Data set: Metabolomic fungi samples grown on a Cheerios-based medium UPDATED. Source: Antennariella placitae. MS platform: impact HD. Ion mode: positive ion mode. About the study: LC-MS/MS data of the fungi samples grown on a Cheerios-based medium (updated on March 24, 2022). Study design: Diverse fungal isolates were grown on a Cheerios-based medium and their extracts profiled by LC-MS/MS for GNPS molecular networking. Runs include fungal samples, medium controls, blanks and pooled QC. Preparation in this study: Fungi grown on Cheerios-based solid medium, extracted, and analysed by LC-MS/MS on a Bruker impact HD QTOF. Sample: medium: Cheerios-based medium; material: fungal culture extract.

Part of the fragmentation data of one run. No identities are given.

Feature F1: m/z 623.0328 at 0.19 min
# M/Z	Abundance
393.9673	0.17
413.9765	0.10
415.9711	0.12
455.9831	0.14
475.9909	0.19
477.9895	0.28
540.0059	0.74
541.0068	0.10
558.0176	0.24
623.0322	1.00

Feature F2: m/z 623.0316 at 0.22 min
# M/Z	Abundance
351.9569	0.13
393.9700	0.22
413.9768	0.16
415.9810	0.14
475.9936	0.14
477.9843	0.34
540.0056	0.96
541.0131	0.11
558.0184	0.36
623.0342	1.00

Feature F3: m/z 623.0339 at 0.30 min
# M/Z	Abundance
351.9560	0.07
393.9699	0.18
415.9713	0.15
455.9864	0.17
475.9928	0.14
477.9846	0.27
494.0034	0.09
540.0043	1.00
558.0117	0.26
623.0323	0.91

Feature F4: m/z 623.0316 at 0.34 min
# M/Z	Abundance
393.9677	0.23
413.9719	0.21
415.9713	0.12
455.9835	0.17
475.9905	0.18
477.9880	0.29
540.0070	0.89
541.0117	0.12
558.0176	0.38
623.0320	1.00

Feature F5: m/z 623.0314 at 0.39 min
# M/Z	Abundance
393.9662	0.16
413.9747	0.13
415.9704	0.12
455.9889	0.21
475.9966	0.15
477.9892	0.29
540.0067	0.88
541.0095	0.13
558.0120	0.23
623.0332	1.00

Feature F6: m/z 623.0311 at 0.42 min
# M/Z	Abundance
393.9706	0.12
413.9769	0.11
415.9760	0.11
455.9862	0.13
475.9911	0.16
477.9891	0.26
540.0078	0.73
541.0087	0.15
558.0148	0.28
623.0298	1.00

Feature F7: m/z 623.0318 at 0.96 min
# M/Z	Abundance
393.9718	0.19
413.9767	0.13
415.9751	0.11
455.9927	0.16
475.9987	0.28
477.9890	0.36
540.0065	0.85
541.0089	0.11
558.0100	0.19
623.0322	1.00

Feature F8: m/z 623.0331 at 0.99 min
# M/Z	Abundance
393.9661	0.23
413.9775	0.11
415.9694	0.10
455.9898	0.22
475.9937	0.17
477.9910	0.27
540.0051	1.00
541.0103	0.10
558.0136	0.30
623.0325	0.97

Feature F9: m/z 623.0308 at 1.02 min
# M/Z	Abundance
351.9575	0.15
393.9715	0.19
413.9789	0.14
455.9865	0.11
475.9922	0.17
477.9876	0.31
540.0048	0.76
541.0105	0.17
558.0123	0.27
623.0341	1.00

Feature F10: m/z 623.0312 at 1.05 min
# M/Z	Abundance
331.9524	0.14
393.9684	0.19
413.9757	0.14
415.9749	0.15
455.9861	0.13
475.9880	0.18
477.9874	0.40
540.0079	0.96
558.0154	0.26
623.0304	1.00

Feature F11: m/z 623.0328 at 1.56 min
# M/Z	Abundance
351.9548	0.10
393.9681	0.17
413.9781	0.11
415.9712	0.10
455.9864	0.11
475.9946	0.18
477.9841	0.23
540.0034	0.72
558.0129	0.27
623.0316	1.00

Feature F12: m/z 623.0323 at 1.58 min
# M/Z	Abundance
331.9581	0.09
393.9692	0.14
455.9890	0.17
457.9869	0.09
475.9897	0.17
477.9871	0.43
540.0056	0.87
541.0078	0.11
558.0154	0.36
623.0344	1.00

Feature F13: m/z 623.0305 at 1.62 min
# M/Z	Abundance
331.9531	0.11
393.9673	0.17
413.9784	0.09
415.9695	0.10
455.9853	0.08
475.9930	0.13
477.9865	0.31
540.0052	0.75
558.0192	0.25
623.0329	1.00

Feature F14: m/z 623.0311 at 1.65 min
# M/Z	Abundance
331.9529	0.13
393.9724	0.30
413.9760	0.20
415.9676	0.13
455.9874	0.17
475.9901	0.20
477.9886	0.27
540.0058	0.83
558.0180	0.39
623.0312	1.00

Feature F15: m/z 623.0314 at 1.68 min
# M/Z	Abundance
331.9499	0.14
393.9722	0.14
413.9718	0.11
415.9776	0.13
455.9867	0.21
475.9901	0.16
477.9875	0.32
540.0031	1.00
558.0211	0.25
623.0316	0.97

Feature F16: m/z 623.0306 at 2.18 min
# M/Z	Abundance
393.9668	0.21
413.9732	0.11
415.9715	0.14
455.9833	0.15
475.9937	0.16
477.9907	0.28
540.0066	0.88
541.0043	0.14
558.0178	0.31
623.0331	1.00

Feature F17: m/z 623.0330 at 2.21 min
# M/Z	Abundance
393.9665	0.17
413.9796	0.11
415.9747	0.11
455.9865	0.18
475.9917	0.19
477.9858	0.23
540.0054	0.97
541.0079	0.10
558.0136	0.20
623.0302	1.00

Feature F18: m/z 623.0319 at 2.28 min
# M/Z	Abundance
289.9407	0.13
331.9536	0.09
373.9663	0.07
393.9703	0.17
455.9825	0.15
475.9879	0.10
477.9854	0.28
540.0061	0.79
558.0133	0.23
623.0328	1.00

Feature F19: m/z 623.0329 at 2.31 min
# M/Z	Abundance
373.9604	0.08
393.9716	0.25
413.9753	0.14
455.9864	0.10
475.9912	0.18
477.9853	0.33
540.0035	0.90
541.0066	0.11
558.0087	0.21
623.0331	1.00

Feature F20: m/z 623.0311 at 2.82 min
# M/Z	Abundance
331.9531	0.13
393.9659	0.22
413.9757	0.11
415.9686	0.10
455.9903	0.17
475.9930	0.15
477.9858	0.27
540.0065	0.83
558.0110	0.29
623.0311	1.00

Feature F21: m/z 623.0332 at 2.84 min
# M/Z	Abundance
351.9578	0.08
393.9706	0.13
415.9689	0.17
455.9884	0.09
475.9951	0.15
477.9896	0.31
540.0068	0.87
541.0137	0.15
558.0140	0.30
623.0314	1.00

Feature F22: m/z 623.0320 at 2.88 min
# M/Z	Abundance
167.9987	0.07
393.9710	0.19
413.9770	0.07
415.9735	0.07
455.9883	0.13
475.9888	0.21
477.9885	0.24
540.0063	0.75
558.0171	0.34
623.0319	1.00

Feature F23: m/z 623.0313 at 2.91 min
# M/Z	Abundance
331.9499	0.16
393.9688	0.16
415.9685	0.11
455.9826	0.11
475.9941	0.20
477.9909	0.31
540.0030	0.83
541.0078	0.11
558.0189	0.31
623.0295	1.00

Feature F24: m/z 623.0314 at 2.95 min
# M/Z	Abundance
331.9557	0.20
393.9686	0.14
413.9782	0.11
415.9701	0.11
475.9874	0.17
477.9880	0.22
540.0046	0.79
541.0048	0.10
558.0160	0.22
623.0328	1.00

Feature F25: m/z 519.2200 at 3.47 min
# M/Z	Abundance
187.1054	0.04
232.1066	0.25
233.1121	0.18
275.1238	0.26
276.1254	0.05
305.1357	0.13
401.1563	0.08
419.1675	1.00
420.1672	0.18
421.1706	0.05

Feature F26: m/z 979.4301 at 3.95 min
# M/Z	Abundance
123.0382	0.06
179.1086	0.08
197.0804	0.06
383.1566	0.07
401.1547	0.13
499.2518	0.06
501.2097	1.00
502.2147	0.33
529.2595	0.08
541.2496	0.06

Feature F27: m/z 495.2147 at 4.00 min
# M/Z	Abundance
107.0837	0.41
127.0357	0.17
135.0793	0.75
135.1151	0.28
145.1022	0.19
157.0392	0.21
163.1111	0.26
199.0875	1.00
201.0835	0.36
237.1066	0.23

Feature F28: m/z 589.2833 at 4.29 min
# M/Z	Abundance
123.0394	0.13
195.0970	0.18
197.0780	0.13
255.1175	0.15
285.1297	0.38
311.1454	0.13
415.1967	0.29
457.2021	0.33
458.2086	0.13
589.2835	1.00

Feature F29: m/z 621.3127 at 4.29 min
# M/Z	Abundance
111.0422	0.53
115.0730	0.39
123.0415	0.23
143.0685	0.27
289.1283	0.39
475.9943	0.23
477.9858	0.43
478.3141	0.29
540.0056	1.00
558.0123	0.26

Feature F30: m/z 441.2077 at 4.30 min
# M/Z	Abundance
119.0842	0.28
145.0993	0.16
173.1303	0.16
213.1635	0.27
259.1678	0.18
337.2149	0.18
365.2113	0.38
383.2216	0.24
411.2168	1.00
412.2177	0.17

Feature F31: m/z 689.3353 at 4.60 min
# M/Z	Abundance
385.1836	0.06
399.1981	0.19
400.2028	0.05
427.1945	0.25
441.2090	0.07
515.2447	0.12
557.2558	0.21
558.2644	0.06
571.2740	0.17
689.3369	1.00

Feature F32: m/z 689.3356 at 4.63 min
# M/Z	Abundance
123.0383	0.09
129.0912	0.08
329.1539	0.08
385.1819	0.24
441.2057	0.26
515.2482	0.10
557.2569	0.23
558.2601	0.06
571.2738	0.10
689.3344	1.00

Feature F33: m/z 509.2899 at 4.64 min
# M/Z	Abundance
123.0404	0.23
159.0905	0.20
195.0998	0.11
209.0758	0.16
255.1511	0.11
267.1177	0.13
340.1773	0.10
437.2324	1.00
438.2364	0.34
509.2902	0.12

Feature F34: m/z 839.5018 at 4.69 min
# M/Z	Abundance
111.0798	0.01
123.0799	0.01
195.0990	0.01
237.1066	0.01
295.1579	0.01
381.1849	0.01
387.1992	0.01
415.1989	0.01
428.2419	0.01
839.5008	1.00

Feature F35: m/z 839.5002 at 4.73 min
# M/Z	Abundance
123.0401	0.04
181.0921	0.02
193.0817	0.02
197.0762	0.02
253.1059	0.02
267.1234	0.02
311.1453	0.02
367.1693	0.02
423.2041	0.02
839.5007	1.00

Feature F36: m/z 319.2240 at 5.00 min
# M/Z	Abundance
79.0529	0.08
109.0625	0.09
123.0801	0.06
137.0590	0.42
138.0610	0.06
151.1085	0.07
165.0520	0.32
166.0553	0.15
317.2109	0.07
319.2214	1.00

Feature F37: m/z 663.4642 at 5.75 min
# M/Z	Abundance
123.0397	0.12
123.0789	0.09
181.0843	0.15
209.0789	0.14
223.0949	0.09
271.1157	0.09
297.1268	0.10
345.1526	0.11
351.1768	0.11
663.4658	1.00

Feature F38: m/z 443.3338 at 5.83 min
# M/Z	Abundance
121.0600	0.03
123.0395	0.05
137.0549	0.02
139.0741	0.03
223.0939	0.02
237.1113	0.03
251.1228	0.02
255.1183	0.02
311.1455	0.02
443.3336	1.00

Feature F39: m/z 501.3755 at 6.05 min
# M/Z	Abundance
123.0394	0.11
137.0573	0.08
138.0613	0.04
179.0649	0.05
181.0846	0.11
195.0951	0.06
239.1274	0.04
255.1158	0.05
295.1481	0.04
501.3744	1.00

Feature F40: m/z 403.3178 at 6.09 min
# M/Z	Abundance
95.0834	0.06
99.0437	0.07
123.0427	0.13
123.0771	0.10
125.0173	0.06
138.0633	0.05
197.0775	0.07
255.1183	0.08
401.3011	0.08
403.3164	1.00

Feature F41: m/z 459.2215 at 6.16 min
# M/Z	Abundance
121.0597	0.14
123.0392	0.28
137.0569	0.23
139.0740	0.11
181.0803	0.10
183.0630	0.16
197.0792	0.17
255.1221	0.35
269.1356	0.15
457.3512	1.00

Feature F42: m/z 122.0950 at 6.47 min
# M/Z	Abundance
79.0532	0.19
92.0479	0.04
93.0688	0.08
95.0466	0.06
105.0438	0.08
106.0640	0.21
107.0716	0.25
120.0792	0.16
122.0955	1.00

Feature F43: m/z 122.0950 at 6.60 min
# M/Z	Abundance
77.0394	0.09
79.0515	0.06
80.0532	0.04
81.0541	0.03
106.0641	0.22
107.0712	0.39
120.0781	0.07
122.0953	1.00

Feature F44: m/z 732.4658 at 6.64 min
# M/Z	Abundance
123.0398	0.03
137.0549	0.01
197.0770	0.01
255.1212	0.01
329.1568	0.01
385.1832	0.01
676.4034	0.05
677.4066	0.02
730.4501	0.13
732.4653	1.00

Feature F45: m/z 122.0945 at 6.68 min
# M/Z	Abundance
79.0533	0.21
80.0527	0.04
96.0525	0.03
105.0417	0.05
106.0626	0.29
107.0719	0.26
120.0791	0.12
122.0943	1.00

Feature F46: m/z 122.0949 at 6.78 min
# M/Z	Abundance
77.0364	0.04
79.0520	0.05
81.0673	0.06
92.0487	0.04
95.0464	0.03
105.0427	0.10
106.0640	0.25
107.0711	0.19
120.0794	0.10
122.0946	1.00

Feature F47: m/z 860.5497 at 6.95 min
# M/Z	Abundance
123.0395	0.04
137.0552	0.02
209.0777	0.03
237.1102	0.02
253.1039	0.02
295.1493	0.02
369.1917	0.02
804.4872	0.04
858.5363	0.15
860.5504	1.00

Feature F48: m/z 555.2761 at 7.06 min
# M/Z	Abundance
123.0402	1.00
137.0555	0.30
181.0825	0.52
195.0970	0.31
197.0765	0.38
209.0765	0.38
221.1131	0.44
237.1089	0.44
251.1253	0.45
255.1193	0.29

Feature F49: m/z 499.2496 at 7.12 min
# M/Z	Abundance
123.0396	1.00
181.0819	0.69
193.0804	0.50
195.0981	0.56
197.0771	0.42
209.0776	0.53
223.0922	0.48
235.1290	0.48
237.1099	0.66
251.1234	0.38

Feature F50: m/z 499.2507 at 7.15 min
# M/Z	Abundance
123.0404	1.00
137.0548	0.56
179.0665	0.46
181.0822	0.55
195.0956	0.43
235.1282	0.33
237.1095	0.70
253.1046	0.43
255.1218	0.52
497.2704	0.35

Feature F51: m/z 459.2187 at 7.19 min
# M/Z	Abundance
123.0406	0.57
137.0576	0.26
179.0676	0.17
181.0822	0.30
183.0617	0.26
197.0753	0.33
255.1209	0.23
267.1198	0.15
329.1580	0.15
457.3513	1.00

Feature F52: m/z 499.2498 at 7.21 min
# M/Z	Abundance
123.0398	1.00
137.0560	0.47
181.0811	0.78
183.0621	0.42
193.0835	0.45
195.0985	0.69
209.0783	0.56
237.1076	0.75
255.1174	0.74
295.1500	0.48

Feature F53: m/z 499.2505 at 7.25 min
# M/Z	Abundance
123.0395	1.00
137.0563	0.41
181.0822	0.86
195.0962	0.40
209.0765	0.49
235.1277	0.40
237.1092	0.41
253.1053	0.42
255.1190	0.45
309.1666	0.37

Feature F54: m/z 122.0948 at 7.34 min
# M/Z	Abundance
77.0368	0.08
79.0533	0.20
94.0636	0.02
95.0461	0.02
105.0424	0.07
106.0629	0.24
107.0710	0.27
120.0788	0.12
122.0943	1.00

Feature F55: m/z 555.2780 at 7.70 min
# M/Z	Abundance
123.0400	1.00
137.0558	0.61
179.0677	0.32
181.0818	0.79
193.0823	0.28
195.0978	0.71
197.0752	0.33
209.0764	0.42
237.1090	0.49
255.1190	0.33

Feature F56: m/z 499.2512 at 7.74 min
# M/Z	Abundance
123.0402	1.00
137.0569	0.40
181.0829	0.76
193.0811	0.41
195.0996	0.38
197.0776	0.37
237.1087	0.77
255.1196	0.48
295.1533	0.37
499.2531	0.40

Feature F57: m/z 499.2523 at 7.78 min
# M/Z	Abundance
123.0399	1.00
137.0558	0.82
181.0822	0.71
195.0989	0.60
197.0778	0.32
223.0940	0.39
237.1095	0.57
251.1250	0.37
255.1196	0.56
295.1469	0.44

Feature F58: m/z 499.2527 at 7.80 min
# M/Z	Abundance
123.0399	1.00
137.0568	0.47
181.0820	0.69
195.0992	0.66
209.0775	0.36
237.1098	0.81
251.1264	0.54
255.1192	0.45
295.1508	0.41
499.2523	0.37

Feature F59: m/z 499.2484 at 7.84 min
# M/Z	Abundance
123.0398	1.00
137.0560	0.30
179.1036	0.31
181.0811	0.75
195.0965	0.32
197.0774	0.37
223.0921	0.30
237.1074	0.48
255.1181	0.45
309.1665	0.40

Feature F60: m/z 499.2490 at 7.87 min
# M/Z	Abundance
123.0400	0.95
137.0566	0.62
181.0818	0.66
195.0977	0.84
209.0762	0.57
237.1084	1.00
251.1240	0.55
255.1179	0.93
295.1496	0.48
499.2506	0.49

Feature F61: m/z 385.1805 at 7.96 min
# M/Z	Abundance
121.0599	0.35
123.0396	0.71
137.0558	0.25
179.0649	0.33
181.0813	0.30
183.0606	0.75
195.0975	0.24
197.0761	0.33
223.0914	0.26
255.1166	1.00

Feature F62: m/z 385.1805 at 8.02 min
# M/Z	Abundance
121.0594	0.30
123.0397	0.58
137.0540	0.14
138.0643	0.25
179.0659	0.18
181.0809	0.24
183.0602	0.56
237.1099	0.21
255.1178	1.00
295.1490	0.16

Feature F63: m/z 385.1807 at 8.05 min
# M/Z	Abundance
121.0614	0.20
123.0396	0.69
137.0552	0.40
138.0616	0.16
164.0787	0.19
179.0661	0.18
181.0818	0.35
183.0611	0.50
197.0764	0.25
255.1176	1.00

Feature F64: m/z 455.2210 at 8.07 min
# M/Z	Abundance
121.0600	0.70
123.0410	1.00
181.0809	0.50
193.0799	0.36
195.0982	0.37
197.0760	0.47
209.0751	0.93
255.1198	0.37
267.1175	0.44
323.1445	0.36

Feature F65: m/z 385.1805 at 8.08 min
# M/Z	Abundance
121.0594	0.27
123.0398	0.42
137.0552	0.20
179.0645	0.22
181.0811	0.32
183.0606	0.52
197.0746	0.25
237.1070	0.19
253.1040	0.21
255.1173	1.00

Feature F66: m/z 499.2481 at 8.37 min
# M/Z	Abundance
123.0399	1.00
137.0551	0.34
181.0814	0.50
183.0620	0.30
193.0815	0.31
195.0973	0.33
209.0770	0.32
237.1081	0.50
255.1162	0.43
295.1486	0.36

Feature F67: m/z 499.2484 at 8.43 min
# M/Z	Abundance
123.0399	1.00
137.0547	0.46
179.0645	0.27
181.0809	0.65
193.0838	0.29
223.0908	0.50
235.1269	0.31
237.1073	0.59
255.1193	0.31
295.1482	0.32

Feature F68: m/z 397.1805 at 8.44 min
# M/Z	Abundance
121.0604	0.39
123.0387	0.64
137.0561	0.44
193.0816	0.34
207.0943	0.46
209.0757	1.00
223.0916	0.43
237.1096	0.47
267.1177	0.53
397.1782	0.56

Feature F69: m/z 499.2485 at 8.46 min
# M/Z	Abundance
123.0399	1.00
137.0542	0.51
179.1018	0.43
181.0820	0.81
195.0973	0.55
197.0760	0.46
209.0755	0.51
235.1284	0.35
237.1065	0.53
255.1178	0.48

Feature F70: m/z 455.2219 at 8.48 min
# M/Z	Abundance
121.0605	0.29
123.0393	1.00
137.0550	0.30
181.0819	0.36
183.0615	0.33
197.0769	0.26
209.0776	0.45
237.1078	0.25
267.1170	0.26
455.2222	0.25

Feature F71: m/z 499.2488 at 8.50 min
# M/Z	Abundance
123.0404	0.91
137.0533	0.52
177.0886	0.54
179.0657	0.61
181.0813	1.00
195.0968	0.66
197.0763	0.62
209.0761	0.54
237.1068	0.77
255.1192	0.74

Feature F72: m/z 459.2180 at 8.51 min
# M/Z	Abundance
123.0403	0.45
137.0535	0.20
181.0820	0.28
183.0615	0.22
193.0828	0.15
197.0757	0.17
237.1074	0.20
255.1189	0.26
269.1325	0.19
457.3480	1.00

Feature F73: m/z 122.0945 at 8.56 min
# M/Z	Abundance
77.0357	0.03
79.0527	0.24
92.0468	0.03
95.0492	0.03
105.0420	0.06
106.0634	0.20
107.0706	0.34
120.0777	0.17
122.0938	1.00

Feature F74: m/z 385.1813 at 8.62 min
# M/Z	Abundance
121.0591	0.22
123.0394	0.49
137.0544	0.32
179.1032	0.27
181.0827	0.38
183.0609	0.57
195.0961	0.21
197.0748	0.17
197.1116	0.15
255.1178	1.00

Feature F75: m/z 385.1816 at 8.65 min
# M/Z	Abundance
121.0607	0.22
123.0390	0.58
137.0549	0.18
179.1001	0.14
181.0814	0.35
183.0612	0.44
195.0978	0.16
197.0764	0.14
237.1048	0.15
255.1172	1.00

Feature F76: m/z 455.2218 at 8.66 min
# M/Z	Abundance
123.0399	0.62
137.0554	0.66
179.1031	0.36
193.0813	0.67
197.0781	0.54
209.0762	1.00
223.0903	0.46
255.1238	0.48
267.1200	0.57
325.1623	0.40

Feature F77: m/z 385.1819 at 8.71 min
# M/Z	Abundance
121.0610	0.45
123.0393	0.49
137.0578	0.29
179.0666	0.23
181.0816	0.55
183.0607	0.40
197.0754	0.23
223.0938	0.19
237.1109	0.26
255.1188	1.00

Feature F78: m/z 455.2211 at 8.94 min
# M/Z	Abundance
123.0394	1.00
137.0549	0.76
181.0820	0.77
193.0806	0.47
209.0747	0.84
223.0931	0.50
237.1053	0.69
255.1186	0.58
267.1198	0.52
455.2273	0.54

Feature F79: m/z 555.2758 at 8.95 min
# M/Z	Abundance
123.0392	1.00
137.0556	0.40
181.0821	0.45
193.0810	0.32
195.0962	0.47
209.0766	0.50
237.1072	0.54
251.1225	0.28
295.1465	0.34
311.1454	0.32

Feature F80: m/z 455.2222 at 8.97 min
# M/Z	Abundance
121.0601	0.30
123.0397	1.00
137.0550	0.40
181.0823	0.33
183.0606	0.25
193.0796	0.25
209.0771	0.57
237.1089	0.40
255.1204	0.28
267.1182	0.31

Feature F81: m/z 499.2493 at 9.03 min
# M/Z	Abundance
121.0589	0.31
123.0398	1.00
181.0819	0.76
195.0976	0.31
209.0777	0.37
223.0925	0.35
237.1077	0.54
251.1262	0.37
255.1175	0.41
295.1494	0.43

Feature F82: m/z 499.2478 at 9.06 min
# M/Z	Abundance
123.0394	1.00
179.0660	0.34
181.0816	0.73
195.0974	0.40
197.0760	0.36
209.0756	0.41
237.1072	0.55
251.1219	0.35
255.1180	0.61
295.1491	0.31

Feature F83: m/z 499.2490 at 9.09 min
# M/Z	Abundance
123.0403	1.00
137.0561	0.73
179.0665	0.51
181.0811	0.78
195.0974	0.70
209.0756	0.45
223.0909	0.47
237.1078	0.86
255.1194	0.46
295.1532	0.58

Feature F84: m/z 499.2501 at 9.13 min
# M/Z	Abundance
123.0404	1.00
137.0555	0.39
179.0667	0.32
181.0800	0.60
195.0982	0.47
209.0771	0.34
235.1306	0.34
237.1097	0.67
255.1194	0.57
295.1508	0.43

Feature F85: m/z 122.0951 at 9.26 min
# M/Z	Abundance
79.0530	0.20
92.0503	0.04
103.0516	0.05
105.0416	0.09
106.0643	0.39
107.0709	0.29
120.0786	0.16
122.0943	1.00

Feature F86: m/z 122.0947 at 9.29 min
# M/Z	Abundance
77.0372	0.06
79.0523	0.13
81.0668	0.08
105.0391	0.05
106.0643	0.35
107.0716	0.20
120.0787	0.20
122.0949	1.00

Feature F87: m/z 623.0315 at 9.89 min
# M/Z	Abundance
351.9605	0.11
393.9720	0.16
415.9726	0.15
455.9868	0.13
475.9925	0.22
477.9889	0.23
540.0062	0.96
541.0100	0.16
558.0153	0.43
623.0348	1.00

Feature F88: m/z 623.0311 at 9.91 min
# M/Z	Abundance
331.9525	0.12
393.9696	0.14
395.9668	0.12
415.9720	0.18
455.9893	0.16
475.9970	0.15
477.9907	0.30
540.0046	0.92
558.0187	0.28
623.0337	1.00

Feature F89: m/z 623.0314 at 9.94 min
# M/Z	Abundance
289.9414	0.12
393.9685	0.19
413.9795	0.14
415.9754	0.13
455.9844	0.21
475.9929	0.26
477.9866	0.34
540.0038	0.97
558.0133	0.35
623.0322	1.00

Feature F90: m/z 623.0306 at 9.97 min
# M/Z	Abundance
351.9613	0.07
393.9701	0.13
413.9749	0.09
455.9879	0.15
475.9877	0.10
477.9856	0.29
540.0077	0.81
541.0081	0.11
558.0153	0.30
623.0320	1.00
